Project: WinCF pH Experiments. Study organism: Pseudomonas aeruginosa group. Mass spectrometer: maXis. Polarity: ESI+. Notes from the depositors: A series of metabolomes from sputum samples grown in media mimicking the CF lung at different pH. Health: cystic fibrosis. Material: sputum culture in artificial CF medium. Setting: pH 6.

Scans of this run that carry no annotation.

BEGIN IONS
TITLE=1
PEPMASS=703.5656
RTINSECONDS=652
661.554 6
645.527 6
606.530 6
605.542 8
563.517 7
561.494 6
503.438 7
502.970 6
397.239 8
365.242 6
351.295 6
350.298 6
350.149 6
343.243 6
340.302 8
339.289 12
290.804 7
242.989 6
223.180 6
207.118 6
185.072 7
184.070 100
182.190 6
168.186 6
166.098 22
163.009 7
162.099 7
146.088 6
143.117 8
133.088 6
124.087 7
123.011 7
119.090 6
117.083 7
97.065 7
96.093 7
END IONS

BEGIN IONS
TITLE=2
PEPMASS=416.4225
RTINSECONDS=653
416.421 100
414.878 4
414.425 6
414.368 6
414.328 6
414.251 4
401.314 5
398.353 5
373.328 6
371.288 7
371.234 5
369.314 9
369.265 9
360.301 9
351.157 6
348.176 8
332.265 7
313.198 6
303.132 10
282.315 6
281.050 6
257.101 9
228.283 11
220.140 6
207.092 7
187.100 8
166.122 5
163.158 11
133.104 10
124.089 11
116.055 13
111.038 9
106.070 10
98.112 11
END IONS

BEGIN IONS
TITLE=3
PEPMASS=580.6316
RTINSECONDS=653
578.671 31
578.624 23
578.537 18
578.433 25
561.508 15
534.595 16
525.547 16
521.591 29
520.586 18
520.578 15
520.516 20
511.570 16
510.563 23
493.541 25
492.545 47
479.491 17
437.487 15
385.337 16
309.323 15
284.295 20
283.315 39
282.315 79
282.282 25
282.260 15
268.300 16
265.276 20
264.265 64
256.258 16
254.281 100
253.948 15
253.303 15
253.151 16
243.280 18
210.129 15
209.119 15
127.114 15
END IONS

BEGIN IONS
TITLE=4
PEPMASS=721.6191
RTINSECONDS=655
719.728 14
719.634 10
718.925 10
709.294 9
685.549 52
665.565 17
664.560 19
663.553 56
663.469 11
653.492 10
610.499 10
608.497 38
608.129 9
607.552 11
607.482 100
579.631 13
570.374 10
552.415 15
551.416 34
542.582 14
522.676 9
497.353 10
495.341 11
439.346 9
361.335 14
291.270 10
265.305 11
249.155 12
186.160 15
185.099 11
184.102 17
183.009 10
120.985 17
120.076 11
111.080 9
109.118 9
END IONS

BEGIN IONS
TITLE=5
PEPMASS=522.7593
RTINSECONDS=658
522.759 100
520.773 2
520.742 4
514.857 2
510.491 2
506.702 2
505.700 2
504.671 2
501.164 2
499.683 3
497.880 2
464.039 3
421.359 2
267.020 2
265.743 3
255.237 2
162.918 3
161.028 3
155.836 2
120.113 2
109.139 3
89.947 2
85.932 2
69.096 2
END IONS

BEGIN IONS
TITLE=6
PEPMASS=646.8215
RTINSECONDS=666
644.823 60
644.786 39
643.856 38
616.750 38
604.757 38
601.413 36
577.689 35
522.762 34
499.392 35
481.443 34
466.665 36
453.651 40
407.216 37
387.423 38
365.379 34
347.325 36
345.272 41
344.323 34
335.359 36
307.357 52
294.343 39
263.245 44
256.047 39
166.197 49
166.161 46
150.150 60
150.070 44
139.125 46
136.121 36
124.152 40
124.128 100
121.024 50
119.129 39
95.114 37
END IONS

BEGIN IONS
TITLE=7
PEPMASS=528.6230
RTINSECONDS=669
528.626 79
526.795 16
526.653 43
526.602 21
525.655 100
514.598 13
508.600 13
507.798 12
372.699 11
365.200 11
316.178 12
286.350 15
283.343 23
283.302 11
276.207 17
274.290 12
272.325 11
271.319 13
262.215 14
251.167 12
227.282 11
226.285 11
208.850 13
198.244 14
191.056 16
190.199 12
189.134 11
184.224 16
166.115 12
149.148 18
132.130 12
123.137 12
123.096 16
111.136 17
END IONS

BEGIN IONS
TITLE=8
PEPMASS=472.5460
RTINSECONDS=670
472.546 100
470.518 8
470.429 26
469.500 8
469.365 8
454.361 11
444.517 9
440.406 8
429.419 7
429.326 8
428.358 8
427.413 7
420.838 12
417.342 7
406.413 7
385.353 18
358.371 7
342.254 7
335.229 7
329.207 11
312.242 9
311.192 6
258.143 13
244.290 7
219.159 10
217.121 14
195.122 9
189.053 15
175.894 6
169.156 10
164.052 9
159.140 9
149.148 11
124.099 11
123.107 15
95.097 11
END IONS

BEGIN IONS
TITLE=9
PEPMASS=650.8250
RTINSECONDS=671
648.926 100
648.776 70
648.711 50
648.469 45
647.814 66
635.841 52
633.824 47
632.811 70
562.674 47
483.681 48
466.690 50
466.657 65
415.473 45
365.348 50
353.316 55
349.425 47
338.413 50
337.368 45
313.367 49
292.301 48
290.269 45
284.244 47
267.232 60
264.997 72
263.934 47
262.328 79
255.302 56
225.106 53
212.268 67
211.259 52
177.153 55
149.032 47
120.878 52
111.121 47
109.145 54
END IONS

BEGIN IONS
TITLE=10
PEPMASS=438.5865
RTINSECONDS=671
406.473 54
405.468 55
367.277 39
341.330 56
327.318 51
288.159 40
277.153 45
267.196 44
253.238 63
251.236 36
245.135 37
243.994 58
229.144 62
214.275 63
200.255 71
199.047 52
197.150 63
183.117 62
175.106 78
147.154 53
144.182 46
116.137 100
113.127 37
97.128 46
95.116 54
END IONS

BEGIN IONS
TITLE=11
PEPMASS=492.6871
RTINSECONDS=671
492.684 100
490.782 20
490.673 40
490.581 19
489.523 20
488.195 20
484.771 20
461.251 19
458.089 19
383.843 20
379.322 22
377.652 19
373.329 19
319.084 26
308.285 21
282.180 20
277.296 20
275.273 20
214.275 22
198.036 21
181.120 21
154.202 18
151.175 23
123.153 21
111.147 20
97.128 26
END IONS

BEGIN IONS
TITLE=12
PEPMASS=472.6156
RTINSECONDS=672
470.680 21
470.508 100
470.425 22
469.669 43
429.488 32
429.410 22
429.381 22
425.460 40
418.021 27
417.469 29
411.785 22
407.335 22
359.244 31
358.247 25
325.275 34
319.219 41
315.267 29
313.050 27
301.171 40
287.249 24
259.227 26
245.291 22
244.174 27
231.089 35
228.245 29
199.159 22
197.136 24
185.029 31
134.058 39
133.029 33
132.132 36
124.124 37
122.123 35
120.075 41
114.117 31
END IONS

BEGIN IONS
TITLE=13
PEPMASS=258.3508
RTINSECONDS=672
238.158 5
227.184 4
215.211 6
215.190 6
207.103 6
204.166 5
202.153 5
200.163 5
189.127 9
188.122 25
187.105 5
186.114 4
185.157 4
184.152 5
182.127 4
181.143 6
177.115 5
176.116 14
175.110 100
174.156 4
174.109 4
162.147 4
162.097 5
148.108 6
147.114 12
146.101 10
146.065 6
144.130 4
142.101 7
136.120 5
135.094 5
130.131 7
107.091 4
106.098 4
105.062 5
100.052 6
END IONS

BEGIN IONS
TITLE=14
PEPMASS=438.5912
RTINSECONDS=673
420.294 72
372.126 80
347.324 71
340.264 87
336.300 59
330.098 74
325.358 58
306.258 55
283.797 68
271.223 65
256.323 65
255.118 77
254.217 100
249.249 87
243.303 68
238.170 58
219.239 57
215.249 64
214.266 68
167.826 58
150.151 74
133.149 78
130.163 72
126.159 94
121.133 93
END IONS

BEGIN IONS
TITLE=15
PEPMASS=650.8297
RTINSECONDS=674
648.900 35
648.808 65
648.629 50
647.806 41
647.745 41
647.645 51
647.594 38
632.804 64
629.793 39
614.828 41
602.796 52
563.741 40
538.767 37
478.675 42
466.684 100
466.651 42
453.653 39
445.156 37
382.441 44
369.979 41
301.222 44
299.341 38
286.228 41
280.345 46
264.291 69
263.320 62
253.214 38
219.187 36
204.033 48
133.127 38
132.142 42
126.164 38
124.120 56
115.120 39
103.051 44
END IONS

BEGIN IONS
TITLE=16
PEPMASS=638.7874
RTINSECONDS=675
636.381 55
635.775 86
605.863 53
603.731 46
602.745 92
591.772 50
558.668 50
535.402 53
520.751 61
483.664 54
466.670 54
434.433 46
399.310 47
396.399 47
371.418 49
365.397 73
341.403 100
339.385 74
302.251 56
297.363 51
284.355 46
283.928 55
282.329 60
263.320 62
243.000 54
241.280 55
205.196 46
179.899 46
151.186 74
151.154 54
149.179 46
133.124 62
95.115 47
END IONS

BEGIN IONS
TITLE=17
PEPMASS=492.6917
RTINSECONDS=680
492.694 100
490.898 9
490.680 36
490.596 10
490.440 8
489.658 10
478.678 8
475.550 9
470.996 8
463.651 9
455.443 10
425.342 9
403.310 8
316.699 11
241.102 8
238.774 12
229.244 8
222.251 12
213.167 9
166.214 9
138.947 10
137.169 10
124.119 9
116.993 11
111.121 9
102.121 11
END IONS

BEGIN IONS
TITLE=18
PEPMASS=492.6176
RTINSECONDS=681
490.600 100
490.572 39
490.375 18
489.345 21
478.586 56
462.247 18
461.546 19
443.440 19
424.287 18
407.937 17
349.265 24
345.420 24
296.367 17
293.264 31
282.341 38
277.184 20
268.329 33
268.265 17
266.218 18
258.314 63
256.298 23
254.321 27
252.296 25
249.299 24
243.309 20
240.301 17
202.246 19
187.054 17
166.123 24
163.022 26
161.161 27
137.120 18
126.150 21
125.105 28
124.104 22
119.107 22
END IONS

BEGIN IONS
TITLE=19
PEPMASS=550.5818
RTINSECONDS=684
548.549 8
534.606 11
534.557 14
520.414 8
511.547 7
493.535 8
492.540 39
464.516 12
431.408 9
311.291 9
300.084 8
291.184 9
284.292 12
283.281 15
282.342 10
282.309 16
282.269 23
278.281 10
270.315 10
270.275 36
269.300 8
268.296 8
266.275 12
265.268 19
265.212 10
264.264 100
259.856 8
257.267 11
256.257 14
255.278 9
254.276 15
252.266 8
250.250 14
250.137 8
226.248 10
121.099 11
END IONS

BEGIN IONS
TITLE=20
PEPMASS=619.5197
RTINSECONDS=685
619.524 100
617.579 23
616.489 17
597.508 13
587.603 14
564.594 14
564.452 14
562.497 16
539.640 14
494.566 14
455.188 15
400.850 20
381.225 17
367.286 13
367.183 14
352.210 15
342.315 14
341.300 17
335.244 20
307.182 13
286.279 18
282.313 46
282.275 17
276.267 14
264.266 24
258.270 13
256.265 13
254.279 14
247.194 15
239.145 40
178.110 14
162.990 14
133.086 29
118.082 14
116.071 13
107.033 13
END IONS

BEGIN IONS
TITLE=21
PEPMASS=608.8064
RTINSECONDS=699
605.828 18
605.696 18
605.442 18
598.039 20
563.727 18
554.699 34
541.604 22
539.708 21
522.731 18
521.711 18
520.709 100
493.658 20
492.657 43
393.377 19
379.133 22
375.368 19
339.360 22
338.370 18
337.352 33
337.237 23
335.782 20
311.332 26
295.756 20
289.330 21
282.687 19
217.025 18
202.128 18
196.144 20
195.085 20
184.182 24
177.200 19
155.182 31
154.161 18
120.073 20
109.126 21
89.096 18
END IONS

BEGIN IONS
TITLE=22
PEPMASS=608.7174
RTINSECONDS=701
606.542 21
605.707 20
588.548 21
558.437 19
557.573 19
539.671 20
538.639 31
522.624 21
521.620 31
520.632 32
492.598 25
454.529 18
411.233 19
383.444 18
377.392 27
340.383 16
337.296 28
323.299 19
322.349 20
311.280 32
296.351 19
284.320 31
283.342 49
282.333 100
268.321 19
264.283 17
259.089 22
252.275 18
250.272 24
241.274 17
226.265 17
225.234 18
127.158 21
123.127 17
111.127 21
107.092 22
END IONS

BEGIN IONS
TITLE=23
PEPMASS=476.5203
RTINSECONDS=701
476.520 100
474.510 23
474.477 13
474.403 13
473.524 16
470.816 14
451.310 17
444.709 15
433.351 21
431.392 23
429.387 15
417.411 16
408.367 14
373.318 21
351.328 20
343.238 18
339.184 15
335.235 22
302.268 14
284.339 16
270.338 14
268.934 14
268.308 15
253.751 15
220.200 14
217.090 18
207.049 24
201.083 14
187.051 16
167.119 17
166.177 17
133.097 20
125.134 13
125.071 18
124.099 22
123.129 17
END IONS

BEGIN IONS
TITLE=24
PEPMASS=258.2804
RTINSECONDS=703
227.062 9
218.145 8
213.106 8
202.083 7
201.130 7
200.114 6
190.012 6
189.080 22
188.072 23
186.128 6
186.049 7
176.064 20
175.062 100
174.098 8
174.059 7
171.100 10
168.085 7
167.122 10
162.058 14
158.064 7
148.086 11
147.979 7
147.067 15
146.066 9
136.090 7
131.091 8
131.056 6
130.093 10
130.066 15
123.118 9
119.080 8
115.059 6
107.056 6
106.071 5
93.061 9
49.913 9
END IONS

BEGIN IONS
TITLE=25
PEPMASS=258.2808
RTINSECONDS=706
245.126 5
220.132 5
218.147 6
217.109 6
213.907 5
213.108 5
207.081 5
202.097 6
199.104 7
198.115 6
189.083 6
188.073 9
187.063 5
186.049 7
177.120 5
176.111 6
176.067 9
175.101 13
175.065 100
174.944 8
174.081 5
174.049 5
160.048 5
158.063 6
147.068 17
146.082 6
146.059 6
145.097 6
143.167 5
141.091 6
137.096 6
134.076 6
133.060 7
123.083 7
118.066 5
46.953 5
END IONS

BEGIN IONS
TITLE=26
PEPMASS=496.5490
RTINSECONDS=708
496.550 100
494.562 28
494.523 8
493.560 10
480.846 4
479.539 11
478.532 16
453.491 5
452.485 10
450.493 6
442.534 4
427.132 4
362.263 4
359.216 4
338.239 4
287.327 5
283.324 4
282.315 16
272.301 6
270.310 4
270.282 5
269.311 6
268.301 20
259.284 4
258.280 9
256.311 4
254.286 28
244.270 4
241.272 6
240.269 12
239.728 5
226.253 5
215.103 4
197.231 4
159.121 4
134.041 4
END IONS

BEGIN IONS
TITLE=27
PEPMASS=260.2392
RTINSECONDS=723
260.241 47
258.210 3
233.295 3
210.148 4
202.139 4
190.133 5
189.132 12
188.124 6
187.116 7
186.113 5
185.135 4
178.185 6
176.120 10
176.023 3
175.112 100
174.106 4
167.151 8
147.951 8
147.111 20
146.103 17
138.140 6
133.085 7
132.111 4
130.098 8
121.083 5
119.094 5
118.099 11
113.981 4
111.127 5
105.059 6
104.075 4
97.911 3
89.045 6
88.046 6
52.039 4
END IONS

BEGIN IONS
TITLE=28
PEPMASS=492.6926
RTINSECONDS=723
492.690 100
490.672 12
486.083 6
478.786 8
478.662 13
459.377 6
451.439 6
444.476 8
435.468 6
356.091 7
355.398 7
287.074 7
286.351 7
279.250 6
259.166 6
235.136 7
193.137 6
191.082 6
183.995 7
172.217 7
166.148 7
163.196 7
137.172 8
135.042 6
124.115 6
110.100 6
82.916 6
END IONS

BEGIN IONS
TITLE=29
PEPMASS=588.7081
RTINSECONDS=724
588.707 100
586.777 4
586.721 5
586.682 3
585.770 5
585.706 6
583.262 3
582.662 3
575.205 4
568.753 3
559.498 3
545.494 4
541.619 3
532.620 3
517.700 3
508.699 3
501.179 3
492.917 3
452.224 3
443.871 3
385.938 4
331.279 4
320.310 3
319.332 3
310.228 3
308.378 3
306.354 4
291.278 4
195.182 13
177.160 3
166.134 5
133.133 3
121.111 3
121.095 3
END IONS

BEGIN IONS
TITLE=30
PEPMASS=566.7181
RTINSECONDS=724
564.801 99
548.706 80
530.690 60
522.756 66
518.687 65
507.715 62
311.929 82
311.388 86
303.192 72
277.255 61
271.207 63
265.294 77
264.809 78
263.245 64
254.322 66
247.912 76
245.227 73
241.839 66
231.173 61
211.267 65
193.982 71
192.032 100
149.173 62
136.155 68
123.156 92
95.115 62
71.928 60
END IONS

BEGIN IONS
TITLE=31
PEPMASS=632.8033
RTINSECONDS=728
632.800 17
630.769 10
630.729 10
629.712 16
618.806 8
617.738 8
612.758 10
611.725 9
544.683 12
531.669 8
520.751 11
508.701 10
494.523 10
373.420 11
370.357 11
358.444 13
330.258 9
324.338 8
311.376 11
289.231 9
278.998 9
219.136 12
193.182 14
174.106 8
159.093 10
140.185 10
127.116 12
126.123 17
125.116 29
125.112 10
124.123 100
124.075 14
123.130 21
122.132 12
112.138 17
END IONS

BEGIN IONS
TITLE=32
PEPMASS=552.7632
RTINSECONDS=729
552.760 57
550.760 54
550.677 13
534.727 15
525.769 14
514.479 13
510.784 16
510.697 28
509.692 54
509.396 13
508.813 14
508.745 27
508.691 100
506.702 17
497.701 19
494.706 15
493.687 26
492.771 14
492.689 44
464.655 18
462.795 14
311.378 14
301.191 13
293.254 12
260.194 13
245.913 12
242.992 15
228.212 13
222.939 18
176.115 14
163.043 17
141.134 13
125.111 14
97.129 12
END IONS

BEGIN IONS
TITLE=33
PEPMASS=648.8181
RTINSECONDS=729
648.823 33
646.994 24
646.819 100
645.747 20
642.935 18
631.882 23
613.782 17
591.699 21
590.809 19
588.745 16
588.675 20
511.723 21
359.290 16
354.348 18
351.398 22
328.401 20
305.273 15
277.216 17
268.090 17
265.946 16
262.083 16
234.846 17
223.108 17
221.144 16
206.135 26
162.187 19
149.062 18
144.159 15
143.125 15
139.130 18
116.068 25
109.130 23
99.011 22
48.991 20
END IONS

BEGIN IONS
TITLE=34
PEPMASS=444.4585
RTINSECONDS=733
444.456 100
442.377 16
402.206 7
401.357 9
391.975 11
361.237 12
358.345 6
345.211 8
339.726 7
338.804 4
336.368 13
333.167 8
331.214 8
321.134 11
317.738 4
302.190 7
225.101 4
225.027 10
221.084 10
217.094 9
213.014 11
204.180 10
195.134 5
175.035 9
138.065 9
136.110 8
124.086 15
123.119 11
111.093 7
110.069 12
73.902 5
END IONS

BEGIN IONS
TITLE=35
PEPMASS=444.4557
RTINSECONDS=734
444.459 100
440.993 4
402.265 6
400.178 7
377.305 6
373.162 7
354.370 5
345.188 6
331.145 7
307.221 5
306.288 11
277.150 4
271.016 6
246.149 5
217.085 5
216.123 12
205.144 6
189.062 6
176.033 5
174.995 7
171.014 5
166.097 9
165.159 9
162.052 8
161.862 4
157.981 3
153.124 8
144.082 6
125.075 7
123.100 5
111.118 6
111.082 9
END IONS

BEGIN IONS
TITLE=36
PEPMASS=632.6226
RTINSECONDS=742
632.615 12
630.607 9
630.592 12
614.648 7
612.620 7
554.572 9
530.519 8
510.556 13
494.549 7
481.554 8
458.329 10
457.309 8
381.227 7
365.180 7
363.378 10
362.231 6
340.158 8
292.292 9
282.350 7
282.275 6
270.274 9
268.304 14
265.265 8
264.274 17
240.268 8
231.096 7
166.099 7
163.035 7
133.087 8
125.111 7
125.071 13
124.886 9
124.087 100
124.037 9
123.088 10
122.090 10
END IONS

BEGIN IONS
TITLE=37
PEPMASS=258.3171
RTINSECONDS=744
256.175 6
254.130 6
227.016 7
216.169 6
215.160 6
214.183 5
212.143 7
199.142 6
197.119 6
190.116 5
189.102 5
188.161 7
188.101 13
186.081 10
185.236 5
184.131 7
184.101 5
183.129 8
183.099 5
181.101 7
176.089 11
175.088 100
162.082 5
159.085 9
159.065 6
150.126 8
149.088 6
147.089 6
146.103 5
146.084 6
133.083 6
132.099 6
119.088 7
117.084 10
106.080 8
104.064 6
END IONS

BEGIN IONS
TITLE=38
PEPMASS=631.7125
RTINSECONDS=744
629.710 11
629.697 14
629.619 14
584.669 11
583.641 15
568.678 11
555.561 13
475.449 15
432.462 12
372.422 12
362.230 15
290.140 11
284.298 14
283.312 13
278.320 9
276.218 12
268.327 10
265.313 25
264.306 22
264.104 9
252.305 11
247.246 10
193.795 11
166.127 14
141.127 10
134.025 11
125.107 27
125.099 24
124.106 100
123.111 33
122.134 11
122.116 12
117.110 14
113.073 14
109.096 12
107.073 13
END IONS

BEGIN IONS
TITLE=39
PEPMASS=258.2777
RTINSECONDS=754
256.301 6
229.138 7
219.143 6
216.128 9
214.131 7
211.036 8
208.058 6
204.102 6
203.104 6
202.106 8
201.090 9
200.104 7
190.090 8
189.105 9
189.079 16
188.068 10
187.099 6
186.083 8
186.056 8
176.101 16
176.066 30
175.107 12
175.062 100
174.058 6
173.092 7
172.092 9
148.075 8
147.119 8
147.067 12
146.063 12
142.068 7
133.050 7
131.081 8
117.058 8
102.096 10
93.952 6
END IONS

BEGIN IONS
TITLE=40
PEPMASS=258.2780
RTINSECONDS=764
228.183 5
217.115 8
214.131 7
202.081 9
200.929 5
200.099 11
198.105 6
189.069 9
188.070 16
187.055 10
186.116 7
186.067 8
177.095 10
176.123 10
176.063 26
175.063 100
160.082 7
159.070 6
155.061 8
147.067 21
146.061 17
144.039 8
137.113 9
133.105 11
121.081 6
121.053 7
118.065 9
109.074 10
104.990 6
END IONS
